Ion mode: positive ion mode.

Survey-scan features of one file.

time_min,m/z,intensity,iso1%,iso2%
6.11,112.962,1.2e1,-,-
6.12,110.022,2.1e1,-,-
6.12,143.964,8.6e0,-,-
6.13,325.114,1.2e1,-,-
6.13,211.132,1.0e1,-,-
6.13,102.025,9.1e0,-,-
6.15,128.952,4.5e1,-,-
6.15,715.184,1.1e1,-,-
6.15,100.507,9.0e0,-,-
6.17,115.968,1.5e1,-,-
6.18,158.007,1.6e1,-,-
6.21,558.171,3.4e1,-,-
6.21,824.332,3.1e1,-,-
6.21,115.972,1.4e1,-,-
6.22,559.166,1.1e1,-,-
6.22,100.510,1.6e1,-,-
6.22,171.994,1.4e1,-,-
6.23,186.961,3.3e1,-,-
6.25,158.009,2.1e1,-,-
6.26,331.093,2.9e1,-,-
6.26,802.224,9.1e0,-,-
6.27,599.183,1.5e1,-,-
6.28,317.177,1.1e1,-,-
6.29,161.134,3.2e1,-,-
6.30,399.211,3.4e1,-,-
6.30,714.297,2.7e1,-,-
6.30,394.248,1.5e1,-,-
6.30,112.957,7.1e0,-,-
6.31,431.140,4.6e1,-,-
6.31,301.258,3.5e1,-,-
6.31,613.157,2.9e1,-,-
6.31,112.019,2.6e1,-,-
6.31,715.280,1.5e1,-,-
6.31,771.208,1.4e1,-,-
6.32,481.321,5.1e1,20,-
6.33,895.278,2.4e1,-,-
6.33,145.940,1.0e1,-,-
6.33,457.119,3.4e1,-,-
6.33,130.009,8.1e0,-,-
6.34,442.269,3.7e1,-,-
6.34,475.133,1.7e1,-,-
6.35,186.962,3.8e1,-,-
6.37,479.156,2.5e1,-,-
6.38,1580.474,4.1e1,-,-
6.38,418.084,2.7e1,-,-
6.38,807.203,5.3e1,49,-
6.38,832.154,4.7e1,-,-
6.38,806.203,4.5e1,-,-
6.38,1574.510,4.0e1,-,-
6.38,1581.496,3.1e1,-,-
6.38,1196.347,1.7e1,-,-
6.38,865.288,1.6e1,-,-
6.38,1595.443,1.0e1,-,-
6.39,810.289,5.2e1,-,-
6.39,818.208,2.1e1,-,-
6.39,575.173,1.4e1,-,-
6.39,805.681,1.0e1,-,-
6.40,965.304,1.6e1,-,-
6.40,639.187,8.1e0,-,-
6.40,127.040,8.1e0,-,-
6.41,804.212,1.3e1,-,-
6.42,145.937,1.0e1,-,-
6.42,840.305,8.1e0,-,-
6.43,880.205,1.3e1,-,-
6.45,166.087,3.0e1,-,-
6.47,130.010,1.0e1,-,-
6.48,169.979,1.9e1,-,-
6.49,159.969,1.4e1,-,-
6.52,115.966,1.6e1,-,-
6.57,139.988,1.1e1,-,-
6.57,112.968,9.2e0,-,-
6.58,112.961,1.3e1,-,-
6.60,549.313,3.9e1,-,-
6.61,141.964,4.1e1,-,-
6.64,226.099,1.2e1,-,-
6.67,186.959,4.7e1,-,-
6.67,111.984,2.4e1,-,-
6.67,158.005,1.8e1,-,-
6.67,184.977,8.1e0,-,-
6.67,236.944,7.2e0,-,-
6.68,111.522,9.3e0,-,-
6.68,117.958,8.1e0,-,-
6.69,155.000,1.6e1,-,-
6.71,130.013,1.2e1,-,-
6.71,557.167,2.6e1,-,-
6.72,128.957,4.5e1,-,-
6.72,111.526,1.2e1,-,-
6.74,804.259,1.3e1,-,-
6.76,177.063,9.1e0,-,-
6.76,165.989,6.1e0,-,-
6.77,100.508,1.3e1,-,-
6.78,285.172,3.0e1,-,-
6.78,117.940,6.8e0,-,-
6.80,169.983,1.3e1,-,-
6.82,110.019,2.6e1,-,-
6.82,115.964,1.8e1,-,-
6.82,100.511,1.6e1,-,-
6.82,982.907,1.0e1,-,-
6.82,111.520,9.1e0,-,-
6.83,143.962,1.1e1,-,-
6.83,113.017,6.4e0,-,-
6.84,112.018,3.5e1,-,-
6.84,112.962,1.3e1,-,-
6.84,199.984,7.3e0,-,-
6.87,112.020,2.6e1,-,-
6.87,186.959,4.1e1,-,-
6.87,156.968,9.1e0,-,-
6.90,117.958,1.4e1,-,-
6.90,171.990,1.1e1,-,-
6.90,112.515,8.1e0,-,-
6.91,139.990,1.0e1,-,-
6.93,159.972,1.6e1,-,-
6.93,154.995,1.6e1,-,-
6.94,199.987,7.1e0,-,-
6.96,869.265,1.0e1,-,-
6.98,631.145,1.5e1,53,-
6.99,149.951,7.7e0,-,-
6.99,241.884,7.1e0,-,-
7.00,112.020,2.5e1,-,-
7.00,115.971,1.2e1,-,-
7.00,491.151,9.5e0,-,-
7.00,258.897,8.4e0,-,-
7.01,111.985,2.2e1,-,-
7.01,158.007,1.8e1,-,-
7.03,285.174,1.7e1,-,-
7.03,208.951,8.1e0,-,-
7.04,139.990,1.8e1,-,-
7.04,714.071,3.5e1,-,-
7.04,333.094,3.3e1,-,-
7.07,169.979,1.5e1,-,-
7.07,100.512,1.4e1,-,-
7.10,909.320,8.1e0,-,-
7.10,112.520,7.1e0,-,-
7.12,177.131,3.7e1,-,-
7.12,374.299,3.6e1,-,-
7.12,311.229,3.6e1,-,-
7.12,100.510,9.8e0,-,-
7.13,235.175,4.4e1,-,-
7.13,159.119,3.4e1,-,-
7.14,257.199,4.8e1,-,-
7.14,715.383,4.6e1,-,-
7.14,712.217,3.6e1,-,-
7.14,487.348,2.1e1,-,-
7.14,133.102,1.9e1,-,-
7.14,717.369,1.9e1,-,-
7.14,135.123,1.9e1,-,-
7.15,681.441,3.5e1,-,-
7.15,692.369,3.3e1,-,-
7.15,346.265,2.7e1,-,-
7.15,621.438,2.2e1,-,-
7.15,171.108,1.9e1,-,-
7.15,307.097,4.8e1,-,-
7.15,241.883,8.1e0,-,-
7.16,387.159,2.2e1,-,-
7.17,360.283,4.3e1,-,-
7.19,141.961,3.5e1,-,-
7.19,382.160,1.6e1,-,-
7.20,692.360,1.5e1,-,-
7.20,100.508,1.2e1,-,-
7.22,112.018,2.8e1,-,-
7.24,111.521,1.3e1,-,-
7.25,110.020,2.6e1,-,-
7.25,142.975,1.1e1,-,-
7.25,675.251,9.1e0,-,-
7.26,661.302,1.0e1,-,-
7.27,130.015,1.1e1,-,-
7.27,258.889,9.1e0,-,-
7.28,100.511,1.5e1,-,-
7.28,135.083,8.1e0,-,-
7.30,141.963,4.5e1,-,-
7.30,115.965,1.9e1,-,-
7.31,186.960,4.8e1,-,-
7.31,199.992,9.1e0,-,-
7.33,186.964,4.7e1,-,-
7.34,100.012,6.1e0,-,-
7.35,130.011,1.3e1,-,-
7.35,433.118,1.2e1,-,-
7.36,171.997,1.5e1,-,-
7.36,474.141,1.0e1,-,-
7.37,185.004,8.1e0,-,-
7.38,401.178,1.5e1,-,-
7.41,127.042,1.3e1,-,-
7.42,599.181,1.6e1,-,-
7.42,112.018,3.2e1,-,-
7.42,110.019,2.0e1,-,-
7.44,145.933,1.6e1,-,-
7.44,331.082,8.5e0,-,-
7.46,172.000,1.5e1,-,-
7.47,166.134,2.1e1,-,-
7.48,283.065,3.1e1,-,-
7.48,100.511,1.9e1,-,-
7.48,211.132,1.9e1,-,-
7.48,117.935,1.1e1,-,-
7.48,184.980,9.1e0,-,-
7.49,238.070,3.6e1,-,-
7.49,158.005,1.5e1,-,-
7.50,510.200,2.4e1,-,-
7.50,139.995,1.5e1,-,-
7.51,111.986,2.0e1,-,-
7.51,1461.726,1.2e1,-,-
7.52,883.484,6.1e0,-,-
7.53,367.162,3.0e1,-,-
7.53,178.131,7.1e0,-,-
7.54,141.961,3.6e1,-,-
7.54,362.295,3.5e1,-,-
7.54,376.317,2.9e1,-,-
7.54,107.087,1.4e1,-,-
7.54,100.509,1.2e1,-,-
7.55,507.375,5.2e1,-,-
7.55,267.075,4.5e1,-,-
7.55,151.114,2.0e1,-,-
7.55,1098.569,1.8e1,-,-
7.56,213.155,5.2e1,-,-
7.56,613.309,4.5e1,-,-
7.56,171.106,2.1e1,-,-
7.56,211.136,2.1e1,-,-
7.56,684.474,1.6e1,-,-
7.56,313.239,1.5e1,-,-
7.56,111.519,1.0e1,-,-
7.57,685.459,3.7e1,-,-
7.57,369.206,2.8e1,-,-
7.57,615.312,2.0e1,-,-
7.57,384.173,1.1e1,-,-
7.57,184.991,9.2e0,-,-
7.57,364.159,8.1e0,-,-
7.58,159.119,3.9e1,-,-
7.58,323.084,3.2e1,-,-
7.58,123.118,1.5e1,-,-
7.58,616.330,9.1e0,-,-
7.58,125.101,9.1e0,-,-
7.59,141.965,3.3e1,-,-
7.59,159.962,1.1e1,-,-
7.59,165.128,5.2e1,-,-
7.59,128.956,3.5e1,-,-
7.60,196.142,2.7e1,-,-
7.60,111.990,2.1e1,-,-
7.60,885.247,1.2e1,-,-
7.61,995.444,1.5e1,-,-
7.61,241.202,8.1e0,-,-
7.64,135.120,4.7e1,-,-
7.64,496.223,3.0e1,-,-
7.64,866.400,2.4e1,-,-
7.64,480.243,4.6e1,-,-
7.64,147.119,1.4e1,-,-
7.65,133.103,3.7e1,-,-
7.65,487.238,3.4e1,-,-
7.65,569.368,3.2e1,-,-
7.65,268.076,2.9e1,-,-
7.65,167.146,2.6e1,-,-
7.65,123.083,2.0e1,-,-
7.65,163.144,8.1e0,-,-
7.66,119.089,5.2e1,-,-
7.66,749.316,3.0e1,77,-
7.66,105.071,3.0e1,-,-
7.66,389.165,1.7e1,-,-
7.66,777.296,1.2e1,-,-
7.66,137.098,9.5e0,-,-
7.66,134.109,8.1e0,-,-
7.67,121.104,3.1e1,-,-
7.67,107.089,1.9e1,-,-
7.67,215.171,1.8e1,-,-
7.68,583.334,9.3e0,-,-
7.68,115.074,6.1e0,-,-
7.69,107.087,1.5e1,-,-
7.69,111.518,1.1e1,-,-
7.69,594.303,1.0e1,-,-
7.69,270.096,2.3e1,-,-
7.69,536.157,2.1e1,-,-
7.69,241.892,8.1e0,-,-
7.70,273.090,3.0e1,-,-
7.71,237.152,2.7e1,-,-
7.72,154.979,1.2e1,-,-
7.72,115.968,9.3e0,-,-
7.73,105.070,1.3e1,-,-
7.75,133.104,1.8e1,-,-
7.76,453.275,1.7e1,-,-
7.77,113.095,7.1e0,-,-
7.79,141.966,4.2e1,-,-
7.80,111.522,1.1e1,-,-
7.82,128.953,4.8e1,-,-
7.82,100.510,1.4e1,-,-
7.84,115.965,1.8e1,-,-
7.87,257.234,3.6e1,-,-
7.87,110.019,2.5e1,-,-
7.87,169.980,1.6e1,-,-
7.87,140.999,6.8e0,-,-
7.88,302.263,2.1e1,-,-
7.88,113.019,8.1e0,-,-
7.89,301.262,4.9e1,-,-
7.90,114.974,9.1e0,-,-
7.91,141.962,4.1e1,-,-
7.92,299.244,2.0e1,-,-
7.92,112.514,7.1e0,-,-
7.93,139.987,1.7e1,-,-
7.93,565.293,1.3e1,-,-
7.93,126.954,6.1e0,-,-
7.94,641.261,1.3e1,-,-
7.96,158.005,1.5e1,-,-
7.96,100.507,1.3e1,-,-
7.96,130.011,8.1e0,-,-
7.97,532.310,1.6e1,-,-
7.98,128.953,4.9e1,-,-
7.98,141.968,4.4e1,-,-
7.98,112.018,4.3e1,-,-
7.98,156.973,1.1e1,-,-
7.99,607.318,1.9e1,-,-
8.00,117.935,9.1e0,-,-
8.01,111.986,2.3e1,-,-
8.01,115.970,1.9e1,-,-
8.01,100.014,8.1e0,-,-
8.02,257.230,2.2e1,-,-
8.02,241.889,1.7e1,-,-
8.02,169.984,1.4e1,-,-
8.02,130.005,1.1e1,-,-
8.03,102.023,1.2e1,-,-
8.03,112.520,6.8e0,-,-
8.04,115.965,1.4e1,-,-
8.04,112.962,1.3e1,-,-
8.06,159.963,7.7e0,-,-
8.07,638.257,2.6e1,-,-
8.07,154.987,1.7e1,-,-
8.08,102.028,9.0e0,-,-
8.10,114.976,1.1e1,-,-
8.10,143.964,9.1e0,-,-
8.12,111.518,1.3e1,-,-
8.13,139.991,1.9e1,-,-
8.13,158.007,1.3e1,-,-
8.14,113.017,1.0e1,-,-
8.16,169.983,1.8e1,-,-
8.16,114.971,1.1e1,-,-
8.18,228.196,1.7e1,-,-
8.19,171.996,1.2e1,-,-
8.19,102.037,6.1e0,-,-
8.20,112.960,1.4e1,-,-
8.20,130.014,7.1e0,-,-
8.21,100.511,1.9e1,-,-
8.22,112.519,8.1e0,-,-
8.23,199.990,1.0e1,-,-
8.24,153.984,1.1e1,-,-
8.24,111.521,1.0e1,-,-
8.24,102.130,7.1e0,-,-
8.24,158.003,1.5e1,-,-
8.27,117.938,7.9e0,-,-
8.27,140.961,7.6e0,-,-
8.28,186.962,4.3e1,-,-
8.28,111.988,2.1e1,-,-
8.29,241.892,1.4e1,-,-
8.30,114.974,1.1e1,-,-
8.31,102.090,7.2e0,-,-
8.32,169.980,1.5e1,-,-
8.35,186.959,4.6e1,-,-
8.35,158.011,1.0e1,-,-
8.35,112.961,1.2e1,-,-
8.36,117.935,8.1e0,-,-
8.36,112.515,7.1e0,-,-
8.39,111.985,2.3e1,-,-
8.39,111.521,1.7e1,-,-
8.39,169.985,1.5e1,-,-
8.39,144.992,7.6e0,-,-
8.41,154.996,1.5e1,-,-
8.41,158.006,1.3e1,-,-
8.42,110.018,2.7e1,-,-
8.44,112.959,1.4e1,-,-
8.44,130.010,1.2e1,-,-
8.44,113.063,6.1e0,-,-
8.45,117.959,8.2e0,-,-
8.46,113.013,1.0e1,-,-
8.46,241.889,2.3e1,-,-
8.47,258.900,1.6e1,-,-
8.47,124.956,7.1e0,-,-
8.50,176.975,7.1e0,-,-
8.51,186.961,4.9e1,-,-
8.51,303.888,8.1e0,-,-
8.51,147.956,7.1e0,-,-
8.52,130.015,1.1e1,-,-
8.52,102.020,8.2e0,-,-
8.53,142.971,9.1e0,-,-
8.54,112.018,5.1e1,-,-
8.54,112.519,8.1e0,-,-
8.55,114.974,1.0e1,-,-
8.56,128.952,5.2e1,-,-
8.56,291.202,7.1e0,-,-
8.56,142.989,7.1e0,-,-
8.56,117.934,6.1e0,-,-
8.59,143.958,1.7e1,-,-
8.59,145.962,7.1e0,-,-
8.60,265.112,2.5e1,-,-
8.61,156.970,1.4e1,-,-
8.62,115.968,1.7e1,-,-
8.62,176.970,7.1e0,-,-
8.63,114.978,1.0e1,-,-
8.63,117.960,9.1e0,-,-
8.65,100.509,2.4e1,-,-
8.65,111.522,1.7e1,-,-
8.66,111.985,2.3e1,-,-
8.68,141.001,8.7e0,-,-
8.69,113.966,5.3e1,-,-
8.70,169.983,1.9e1,-,-
8.73,186.960,4.7e1,-,-
8.77,115.964,2.0e1,-,-
